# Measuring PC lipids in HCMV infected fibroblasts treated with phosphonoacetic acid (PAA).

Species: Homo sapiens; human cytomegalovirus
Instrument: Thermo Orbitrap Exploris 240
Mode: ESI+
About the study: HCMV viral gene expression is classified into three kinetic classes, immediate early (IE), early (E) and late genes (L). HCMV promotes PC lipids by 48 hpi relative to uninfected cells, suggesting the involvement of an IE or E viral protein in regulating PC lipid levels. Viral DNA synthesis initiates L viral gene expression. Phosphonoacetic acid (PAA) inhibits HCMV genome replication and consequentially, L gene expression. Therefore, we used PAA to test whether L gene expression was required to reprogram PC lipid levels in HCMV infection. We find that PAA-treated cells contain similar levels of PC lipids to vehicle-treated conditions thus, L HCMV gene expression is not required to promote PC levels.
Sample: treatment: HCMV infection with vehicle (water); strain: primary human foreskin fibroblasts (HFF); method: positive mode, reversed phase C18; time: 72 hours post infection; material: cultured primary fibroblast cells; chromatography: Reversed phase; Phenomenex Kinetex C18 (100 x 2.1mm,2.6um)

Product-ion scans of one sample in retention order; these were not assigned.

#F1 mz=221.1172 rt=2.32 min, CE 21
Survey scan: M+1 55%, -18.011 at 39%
1. 66.9328 <4>
2. 109.1013 <7>
3. 137.0960 <10>
4. 165.0544 <7>
5. 193.1221 <6>
6. 193.9697 <4>
7. 203.1794 <7>
8. 221.1172 <100>

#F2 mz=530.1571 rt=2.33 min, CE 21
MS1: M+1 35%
1. 84.8772 <21>
2. 114.0070 <19>
3. 178.8748 <19>
4. 203.0860 <100>
5. 498.9329 <22>
6. 522.3760 <19>

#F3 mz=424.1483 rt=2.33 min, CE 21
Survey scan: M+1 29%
1. 90.9189 <34>
2. 185.0678 <40>
3. 196.9123 <39>
4. 294.1045 <40>
5. 308.7615 <50>
6. 410.9348 <100>

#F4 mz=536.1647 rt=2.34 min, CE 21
1. 80.9479 <24>
2. 173.2218 <17>
3. 203.0851 <100>
4. 203.8374 <19>
5. 299.0612 <28>
6. 415.0372 <31>
7. 429.0192 <22>
8. 503.1088 <21>
9. 536.1658 <55>

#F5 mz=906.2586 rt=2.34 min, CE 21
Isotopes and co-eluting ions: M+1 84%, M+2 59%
1. 203.0472 <14>
2. 221.0846 <18>
3. 281.0530 <15>
4. 293.8330 <14>
5. 299.7534 <17>
6. 341.0178 <15>
7. 355.0697 <41>
8. 429.0887 <28>
9. 487.6613 <15>
10. 906.2628 <100>

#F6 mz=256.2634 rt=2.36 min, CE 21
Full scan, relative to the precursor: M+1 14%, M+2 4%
1. 80.9478 <2>
2. 88.0757 <1>
3. 194.0091 <3>
4. 198.8622 <1>
5. 203.0850 <2>
6. 256.2634 <100>

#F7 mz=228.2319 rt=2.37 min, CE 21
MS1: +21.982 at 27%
1. 103.8986 <4>
2. 216.0398 <12>
3. 228.2322 <100>

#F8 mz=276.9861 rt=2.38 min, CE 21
1. 91.9280 <12>
2. 149.0234 <23>
3. 151.9498 <13>
4. 221.1170 <26>
5. 230.7736 <15>
6. 235.1690 <42>
7. 246.9751 <13>
8. 262.9710 <32>
9. 268.8187 <11>
10. 276.9868 <100>

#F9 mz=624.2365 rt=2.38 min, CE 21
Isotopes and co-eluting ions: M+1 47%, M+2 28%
1. 218.8098 <23>
2. 221.0838 <35>
3. 225.0434 <27>
4. 239.0948 <30>
5. 245.8237 <27>
6. 295.1040 <34>
7. 369.1219 <43>
8. 577.1927 <22>
9. 592.3605 <24>
10. 624.2361 <100>

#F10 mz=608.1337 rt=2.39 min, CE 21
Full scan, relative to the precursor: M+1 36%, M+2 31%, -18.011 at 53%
1. 203.0858 <100>
2. 271.8581 <17>
3. 309.0365 <17>
4. 418.2190 <18>
5. 510.3987 <18>
6. 541.2111 <17>

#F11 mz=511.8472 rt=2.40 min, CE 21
1. 80.0569 <100>
2. 139.8509 <90>
3. 188.1707 <94>
4. 278.2469 <88>

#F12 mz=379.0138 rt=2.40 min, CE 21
1. 80.9479 <5>
2. 176.0135 <5>
3. 176.2099 <5>
4. 198.0957 <6>
5. 203.0852 <36>
6. 248.2961 <6>
7. 304.9273 <7>
8. 332.0861 <6>
9. 346.9734 <100>
10. 364.9843 <19>

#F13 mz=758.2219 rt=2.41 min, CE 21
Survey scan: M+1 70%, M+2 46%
1. 149.0450 <9>
2. 167.0553 <7>
3. 281.0513 <11>
4. 299.0616 <36>
5. 355.0697 <16>
6. 359.0284 <17>
7. 415.0360 <13>
8. 429.0895 <16>
9. 503.1083 <12>
10. 758.2214 <100>

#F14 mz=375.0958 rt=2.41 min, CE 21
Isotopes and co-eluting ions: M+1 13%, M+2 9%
1. 203.0849 <11>
2. 258.9763 <4>
3. 272.9908 <4>
4. 276.9863 <31>
5. 291.0017 <100>
6. 309.0121 <7>
7. 375.0956 <51>

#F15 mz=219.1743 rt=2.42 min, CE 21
1. 102.9797 <4>
2. 149.0596 <4>
3. 159.1173 <5>
4. 205.0004 <5>
5. 219.1743 <100>

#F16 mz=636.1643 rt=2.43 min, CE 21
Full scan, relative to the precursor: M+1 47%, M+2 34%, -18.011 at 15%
1. 155.1951 <89>
2. 242.2037 <81>
3. 438.9685 <100>
4. 513.0370 <99>

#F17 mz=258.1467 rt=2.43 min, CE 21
1. 80.9479 <100>
2. 136.0062 <75>
3. 146.9547 <74>
4. 164.8929 <79>
5. 191.7946 <77>
6. 226.2177 <82>
7. 245.0514 <87>

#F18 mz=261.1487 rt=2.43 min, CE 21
1. 59.9597 <10>
2. 120.8394 <11>
3. 169.9767 <10>
4. 191.0710 <16>
5. 203.0850 <59>
6. 261.1479 <100>

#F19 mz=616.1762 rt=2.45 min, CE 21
1. 100.0342 <4>
2. 117.0910 <21>
3. 175.1329 <10>
4. 205.1521 <4>
5. 396.8480 <3>
6. 403.6525 <4>
7. 557.1647 <6>
8. 599.4413 <7>
9. 612.2554 <4>
10. 616.1763 <100>

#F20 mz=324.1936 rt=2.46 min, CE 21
1. 50.2116 <19>
2. 55.1737 <17>
3. 57.3427 <19>
4. 80.3734 <18>
5. 80.5746 <22>
6. 85.8548 <19>
7. 111.0370 <24>
8. 163.3078 <18>
9. 203.0850 <100>
10. 320.9870 <18>

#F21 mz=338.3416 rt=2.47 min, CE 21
1. 64.9813 <8>
2. 65.0404 <9>
3. 76.9601 <9>
4. 183.0713 <9>
5. 256.2624 <13>
6. 317.8107 <10>
7. 332.0525 <11>
8. 338.3418 <100>

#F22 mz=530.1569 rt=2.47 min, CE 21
1. 57.2700 <20>
2. 60.2157 <15>
3. 97.4387 <17>
4. 115.7618 <18>
5. 134.7395 <17>
6. 203.0861 <100>

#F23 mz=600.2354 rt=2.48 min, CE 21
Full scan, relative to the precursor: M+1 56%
1. 176.9070 <94>
2. 259.9771 <91>
3. 343.9714 <88>
4. 378.3036 <94>
5. 423.9509 <100>

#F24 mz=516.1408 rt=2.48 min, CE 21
1. 85.9020 <65>
2. 102.1275 <100>
3. 104.1406 <55>
4. 133.0336 <60>
5. 224.2060 <63>
6. 267.1763 <59>
7. 302.3530 <65>
8. 441.4203 <62>

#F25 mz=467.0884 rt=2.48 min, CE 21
1. 65.8818 <25>
2. 99.0922 <21>
3. 203.0850 <41>
4. 345.3529 <23>
5. 378.9991 <50>
6. 393.0147 <95>
7. 402.6892 <23>
8. 408.7856 <100>
9. 411.0262 <36>
10. 426.7981 <36>

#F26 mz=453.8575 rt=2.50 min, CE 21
1. 84.0960 <36>
2. 203.0850 <100>
3. 214.1877 <41>
4. 277.1982 <35>
5. 347.9755 <52>

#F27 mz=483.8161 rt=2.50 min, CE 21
1. 63.0077 <45>
2. 171.1957 <50>
3. 185.0884 <40>
4. 300.9633 <51>
5. 329.3970 <43>
6. 336.9786 <47>
7. 361.7946 <100>
8. 406.7915 <68>
9. 469.7998 <90>
10. 481.4201 <50>

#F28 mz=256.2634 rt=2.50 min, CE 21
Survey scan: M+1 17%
1. 80.9479 <1>
2. 194.0093 <4>
3. 256.2635 <100>

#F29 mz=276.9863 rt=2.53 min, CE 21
1. 50.9059 <13>
2. 74.0549 <16>
3. 221.1176 <22>
4. 234.1857 <16>
5. 235.1692 <63>
6. 262.9707 <47>
7. 276.9863 <100>

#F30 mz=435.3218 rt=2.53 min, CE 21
1. 58.9683 <19>
2. 90.0572 <26>
3. 189.8179 <22>
4. 203.0858 <100>
5. 318.9415 <37>

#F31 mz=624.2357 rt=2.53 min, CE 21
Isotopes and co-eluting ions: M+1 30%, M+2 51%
1. 84.1039 <35>
2. 157.1235 <28>
3. 239.0945 <44>
4. 305.2907 <26>
5. 368.1238 <34>
6. 369.1227 <34>
7. 516.7482 <34>
8. 593.4945 <28>
9. 607.2100 <42>
10. 624.2350 <100>

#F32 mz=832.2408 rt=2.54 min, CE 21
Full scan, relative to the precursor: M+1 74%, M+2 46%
1. 149.0446 <7>
2. 239.0952 <12>
3. 281.0516 <12>
4. 299.0621 <19>
5. 355.0699 <56>
6. 359.0276 <11>
7. 415.0359 <7>
8. 429.0893 <7>
9. 503.1090 <7>
10. 832.2403 <100>

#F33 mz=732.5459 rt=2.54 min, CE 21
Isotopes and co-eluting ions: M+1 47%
1. 78.9180 <8>
2. 117.0911 <28>
3. 175.1332 <9>
4. 184.0734 <21>
5. 203.0850 <42>
6. 205.0740 <8>
7. 341.9809 <8>
8. 364.4366 <10>
9. 493.7470 <11>
10. 732.5468 <100>

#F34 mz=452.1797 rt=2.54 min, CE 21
1. 51.2136 <14>
2. 82.2283 <15>
3. 112.4862 <15>
4. 122.3756 <16>
5. 144.2923 <15>
6. 182.3415 <16>
7. 183.8920 <15>
8. 203.0854 <100>
9. 205.6893 <15>
10. 228.7306 <13>

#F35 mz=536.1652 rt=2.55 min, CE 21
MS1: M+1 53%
1. 74.0219 <22>
2. 201.0701 <20>
3. 203.0855 <100>
4. 281.0518 <30>
5. 299.0621 <53>
6. 357.1863 <22>
7. 415.0392 <27>
8. 536.1662 <57>

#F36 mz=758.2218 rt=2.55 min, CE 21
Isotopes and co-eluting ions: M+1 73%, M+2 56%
1. 149.0448 <8>
2. 239.0947 <7>
3. 281.0514 <8>
4. 299.0615 <32>
5. 355.0698 <8>
6. 359.0285 <14>
7. 415.0366 <13>
8. 429.0885 <17>
9. 503.1083 <12>
10. 758.2208 <100>

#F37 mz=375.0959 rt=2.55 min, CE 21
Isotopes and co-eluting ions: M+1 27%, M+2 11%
1. 258.9766 <4>
2. 272.9905 <5>
3. 276.9861 <37>
4. 291.0019 <100>
5. 309.0121 <5>
6. 375.0956 <56>

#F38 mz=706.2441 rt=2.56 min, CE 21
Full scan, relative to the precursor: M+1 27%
1. 77.9852 <85>
2. 93.9788 <77>
3. 102.1278 <77>
4. 115.8898 <76>
5. 244.1907 <77>
6. 292.0125 <100>
7. 327.3391 <77>
8. 328.0443 <80>
9. 439.2564 <91>
10. 648.9294 <81>

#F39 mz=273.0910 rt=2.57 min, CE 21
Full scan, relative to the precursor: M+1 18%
1. 203.0860 <1>
2. 273.0909 <100>

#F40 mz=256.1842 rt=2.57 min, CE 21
1. 80.9479 <3>
2. 88.0757 <3>
3. 194.0094 <14>
4. 256.1842 <100>

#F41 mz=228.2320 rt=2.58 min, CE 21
1. 82.0094 <5>
2. 104.0884 <4>
3. 216.0409 <8>
4. 228.2319 <100>

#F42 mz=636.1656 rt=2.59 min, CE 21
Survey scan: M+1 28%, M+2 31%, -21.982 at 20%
1. 78.0502 <96>
2. 138.1616 <100>
3. 296.7321 <92>
4. 359.8473 <91>
5. 413.7234 <99>

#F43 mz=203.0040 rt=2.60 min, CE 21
1. 103.8826 <5>
2. 161.0959 <15>
3. 172.9934 <7>
4. 184.1699 <9>
5. 184.9928 <9>
6. 188.9878 <17>
7. 203.0038 <100>

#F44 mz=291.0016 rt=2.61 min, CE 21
1. 54.0291 <12>
2. 69.9182 <12>
3. 133.9985 <12>
4. 203.0858 <63>
5. 221.1538 <34>
6. 276.9862 <43>
7. 291.0019 <100>

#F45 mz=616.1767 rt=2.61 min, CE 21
1. 64.9747 <4>
2. 74.9086 <4>
3. 80.9480 <4>
4. 117.0911 <10>
5. 158.8215 <5>
6. 175.1331 <6>
7. 182.1902 <4>
8. 261.2544 <4>
9. 599.4290 <5>
10. 616.1775 <100>

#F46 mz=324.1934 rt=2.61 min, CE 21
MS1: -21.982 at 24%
1. 86.0700 <15>
2. 120.9022 <15>
3. 202.0781 <100>
4. 203.0849 <16>
5. 207.1864 <18>

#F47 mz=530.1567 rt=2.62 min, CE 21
1. 106.9514 <15>
2. 193.2119 <12>
3. 202.0780 <100>
4. 335.0961 <14>
5. 343.3217 <14>
6. 402.9644 <13>
7. 441.9859 <15>
8. 494.7450 <14>
9. 506.7517 <14>
10. 523.0416 <13>

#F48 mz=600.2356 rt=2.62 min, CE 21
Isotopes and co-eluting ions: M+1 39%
1. 103.8582 <95>
2. 167.1600 <87>
3. 198.0010 <86>
4. 229.1445 <90>
5. 289.2746 <82>
6. 539.2930 <100>

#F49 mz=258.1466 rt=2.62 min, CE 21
1. 128.1388 <72>
2. 203.0855 <100>
3. 211.2511 <76>
4. 217.7516 <78>
5. 245.0499 <81>

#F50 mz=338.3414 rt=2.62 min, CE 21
1. 54.9770 <9>
2. 218.0232 <10>
3. 224.0054 <9>
4. 273.0214 <9>
5. 307.6816 <10>
6. 314.1881 <9>
7. 317.1406 <10>
8. 338.3416 <100>

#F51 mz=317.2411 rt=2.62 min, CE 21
1. 102.1275 <15>
2. 103.9437 <15>
3. 142.8662 <16>
4. 153.1177 <13>
5. 202.0781 <100>
6. 203.0848 <17>
7. 246.1401 <15>
8. 299.1627 <28>

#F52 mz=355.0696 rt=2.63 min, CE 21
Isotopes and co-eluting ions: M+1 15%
1. 58.0692 <7>
2. 73.0469 <18>
3. 80.9480 <7>
4. 156.8311 <7>
5. 179.8069 <6>
6. 202.0778 <50>
7. 203.0851 <13>
8. 285.0108 <17>
9. 319.0279 <6>
10. 355.0700 <100>

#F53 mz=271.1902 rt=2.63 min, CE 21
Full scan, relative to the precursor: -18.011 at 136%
1. 167.1072 <22>
2. 193.9834 <18>
3. 202.0779 <100>
4. 234.1708 <15>
5. 271.1883 <38>

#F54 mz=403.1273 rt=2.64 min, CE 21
1. 80.9480 <14>
2. 90.0977 <12>
3. 130.0110 <12>
4. 202.0777 <77>
5. 262.9713 <17>
6. 265.3230 <10>
7. 276.9866 <100>
8. 294.9972 <19>
9. 352.7735 <11>
10. 403.1273 <72>

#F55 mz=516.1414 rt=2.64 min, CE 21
1. 77.0099 <14>
2. 102.1279 <19>
3. 202.0777 <100>
4. 203.0824 <20>
5. 375.8195 <14>
6. 411.6999 <12>

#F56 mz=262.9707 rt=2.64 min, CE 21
1. 88.1176 <37>
2. 203.0855 <96>
3. 262.9702 <100>

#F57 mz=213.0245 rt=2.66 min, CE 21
1. 48.9936 <6>
2. 132.0745 <7>
3. 157.0667 <6>
4. 183.0140 <21>
5. 199.0094 <6>
6. 201.0247 <100>
7. 203.0853 <33>
8. 213.0251 <14>

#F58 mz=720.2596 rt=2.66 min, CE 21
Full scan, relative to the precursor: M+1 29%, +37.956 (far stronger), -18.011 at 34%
1. 82.9449 <18>
2. 88.1117 <17>
3. 203.0852 <100>
4. 310.0797 <18>
5. 480.7163 <27>
6. 525.6578 <20>
7. 541.6552 <31>
8. 559.7863 <21>
9. 597.6443 <45>
10. 659.6813 <36>

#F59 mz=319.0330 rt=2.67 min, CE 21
1. 85.0093 <15>
2. 120.0710 <15>
3. 191.0121 <14>
4. 210.2316 <16>
5. 242.0648 <15>
6. 266.1332 <15>
7. 275.0063 <39>
8. 294.1806 <15>
9. 305.0174 <50>
10. 319.0339 <100>

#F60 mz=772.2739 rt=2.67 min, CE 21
1. 184.1996 <46>
2. 190.2445 <37>
3. 215.1563 <38>
4. 221.0849 <46>
5. 307.1825 <37>
6. 322.2060 <42>
7. 323.7637 <36>
8. 391.3083 <43>
9. 497.5775 <36>
10. 772.2750 <100>
